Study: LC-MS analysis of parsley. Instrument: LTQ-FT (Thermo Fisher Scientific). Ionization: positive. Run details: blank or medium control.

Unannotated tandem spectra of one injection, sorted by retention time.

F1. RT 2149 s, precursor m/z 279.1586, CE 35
intense [above 50% of base peak]: 204.8602. moderate [15-50%]: 166.9799 / 149.0208. faint [below 15%]: 263.0503 / 261.3009 / 250.9760 / 237.9996 / 237.0596 / 235.0238 / 233.1300.

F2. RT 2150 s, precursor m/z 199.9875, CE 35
intense [above 50% of base peak]: 158.8803. faint [below 15%]: 181.9707.

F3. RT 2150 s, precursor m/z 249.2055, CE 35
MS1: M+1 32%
intense [above 50% of base peak]: 173.0150. moderate [15-50%]: 115.0128. faint [below 15%]: 231.0240 / 208.9768 / 207.9986 / 203.0018 / 193.0224 / 174.9762 / 116.9900 / 101.0194.

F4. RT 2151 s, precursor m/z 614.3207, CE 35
intense [above 50% of base peak]: 596.0906 / 575.4593 / 567.3066. moderate [15-50%]: 596.9165 / 592.9837 / 588.8144 / 577.9448 / 494.5935 / 475.4604 / 381.3296.

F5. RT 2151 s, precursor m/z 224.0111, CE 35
intense [above 50% of base peak]: 182.9986. moderate [15-50%]: 207.1709 / 153.0328. faint [below 15%]: 207.9506 / 206.0697 / 205.1473 / 200.8632 / 196.1665 / 168.1720 / 164.9952.

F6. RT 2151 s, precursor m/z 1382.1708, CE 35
intense [above 50% of base peak]: 1355.0348. moderate [15-50%]: 1338.0137.

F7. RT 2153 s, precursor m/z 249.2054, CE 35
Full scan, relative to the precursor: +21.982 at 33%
intense [above 50% of base peak]: 172.9854. moderate [15-50%]: 114.9402. faint [below 15%]: 231.0396 / 207.9880 / 202.8481 / 193.0711 / 175.0682 / 161.1775 / 116.9780 / 100.8950.

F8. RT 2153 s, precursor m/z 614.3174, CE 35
intense [above 50% of base peak]: 596.7634 / 568.7673 / 546.5892. moderate [15-50%]: 605.6401 / 604.5781 / 601.4972 / 572.2460 / 570.5128 / 271.3040 / 174.8864.

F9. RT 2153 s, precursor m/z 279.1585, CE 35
intense [above 50% of base peak]: 204.9502 / 148.9615. moderate [15-50%]: 237.9424 / 167.0062. faint [below 15%]: 261.1622 / 232.9352 / 223.0741 / 204.2519 / 201.0601 / 146.9330.

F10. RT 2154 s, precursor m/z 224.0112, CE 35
intense [above 50% of base peak]: 182.9605. moderate [15-50%]: 207.1196. faint [below 15%]: 208.0858 / 206.0040 / 205.1480 / 200.9411 / 178.0934 / 164.9118 / 153.1302 / 152.0075.

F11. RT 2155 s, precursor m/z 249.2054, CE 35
intense [above 50% of base peak]: 173.0166. moderate [15-50%]: 114.9539. faint [below 15%]: 230.9581 / 208.8580 / 207.9894 / 203.1006 / 193.1390 / 174.8431 / 117.0746 / 100.9474.

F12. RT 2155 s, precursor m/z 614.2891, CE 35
intense [above 50% of base peak]: 605.5349 / 596.0480 / 585.6422. moderate [15-50%]: 596.8354 / 587.0538 / 547.1459 / 480.1390 / 463.1060 / 297.2392 / 232.2809.

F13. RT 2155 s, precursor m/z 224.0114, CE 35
intense [above 50% of base peak]: 182.9137. moderate [15-50%]: 207.1935. faint [below 15%]: 208.0779 / 206.1910 / 205.0748 / 200.7884 / 196.0308 / 178.0939 / 153.1562 / 152.0780.

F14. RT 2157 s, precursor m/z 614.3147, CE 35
intense [above 50% of base peak]: 596.0660 / 569.9505 / 551.8536. moderate [15-50%]: 591.2906 / 570.8019 / 568.2230 / 540.5929 / 459.2116. faint [below 15%]: 597.3284 / 554.9907.

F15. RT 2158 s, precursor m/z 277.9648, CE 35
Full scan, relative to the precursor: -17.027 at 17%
intense [above 50% of base peak]: 237.0629 / 235.2380. moderate [15-50%]: 259.7280. faint [below 15%]: 275.9381 / 254.9170 / 254.1860 / 247.8422 / 231.1183 / 207.2538 / 171.0210.

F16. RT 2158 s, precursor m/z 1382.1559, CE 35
intense [above 50% of base peak]: 1363.4219 / 1337.8870.

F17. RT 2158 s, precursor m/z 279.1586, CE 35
intense [above 50% of base peak]: 204.9040. moderate [15-50%]: 238.0651 / 166.9946 / 149.0386. faint [below 15%]: 261.0599 / 236.1090 / 232.9796 / 200.9584 / 191.1527 / 165.0933.

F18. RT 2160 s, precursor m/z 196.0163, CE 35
intense [above 50% of base peak]: 154.8669 / 138.0272. moderate [15-50%]: 138.9516. faint [below 15%]: 178.0821 / 177.0351 / 167.9759 / 151.9123 / 151.1928 / 133.0905 / 110.0382.

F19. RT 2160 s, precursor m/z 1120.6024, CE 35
intense [above 50% of base peak]: 1102.5637 / 904.5573. moderate [15-50%]: 1101.0302 / 889.8840 / 678.1406 / 587.2609.

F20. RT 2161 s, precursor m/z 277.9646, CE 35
intense [above 50% of base peak]: 236.9825 / 235.1954. moderate [15-50%]: 259.9002 / 259.0679 / 236.1888. faint [below 15%]: 254.8337 / 234.0583 / 232.0231 / 231.1169 / 177.1630.

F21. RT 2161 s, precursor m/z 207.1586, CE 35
intense [above 50% of base peak]: 151.1120. moderate [15-50%]: 145.0748 / 133.0338 / 88.9639. faint [below 15%]: 189.0057 / 184.0882 / 165.9529 / 165.1893 / 161.0793 / 117.0995.

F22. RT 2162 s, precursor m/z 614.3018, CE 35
intense [above 50% of base peak]: 596.6364 / 595.8727. moderate [15-50%]: 602.6812 / 587.3295 / 577.5464 / 576.7792 / 558.4013 / 542.8521. faint [below 15%]: 522.1840 / 507.1666.

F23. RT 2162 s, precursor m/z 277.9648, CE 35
intense [above 50% of base peak]: 237.0689 / 235.1774. faint [below 15%]: 254.2884 / 241.1950 / 232.0520 / 213.2685 / 203.0402 / 196.9373 / 194.8718 / 160.9823.

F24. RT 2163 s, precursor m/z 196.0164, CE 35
intense [above 50% of base peak]: 154.8735 / 138.0473. faint [below 15%]: 178.0487 / 172.8840 / 163.0760 / 160.9512 / 151.9933 / 151.1845 / 139.1582 / 88.9606.

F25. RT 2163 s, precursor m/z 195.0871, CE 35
intense [above 50% of base peak]: 137.9821. faint [below 15%]: 177.1914 / 167.1490 / 163.1240 / 153.9600 / 151.0805 / 138.9675 / 133.0762 / 110.0082 / 88.9418.

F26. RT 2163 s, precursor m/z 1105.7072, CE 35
intense [above 50% of base peak]: 1082.9000 / 1059.9413.

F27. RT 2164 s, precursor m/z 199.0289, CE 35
intense [above 50% of base peak]: 157.8969. moderate [15-50%]: 96.9746 / 82.9785. faint [below 15%]: 121.0297 / 110.9996 / 107.0369 / 94.9626 / 93.0375 / 80.9607 / 68.9497.

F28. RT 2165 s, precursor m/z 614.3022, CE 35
intense [above 50% of base peak]: 604.5877 / 598.9926 / 595.6601 / 583.2290. moderate [15-50%]: 597.2003 / 572.5970 / 570.5884 / 567.9067 / 552.7972 / 539.1526.

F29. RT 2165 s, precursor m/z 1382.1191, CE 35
intense [above 50% of base peak]: 1335.6831.

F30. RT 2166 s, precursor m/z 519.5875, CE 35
intense [above 50% of base peak]: 503.4316 / 472.9258. moderate [15-50%]: 504.7803 / 502.1639 / 500.9282 / 491.6662 / 477.2537 / 460.0863 / 455.8934 / 281.1931.
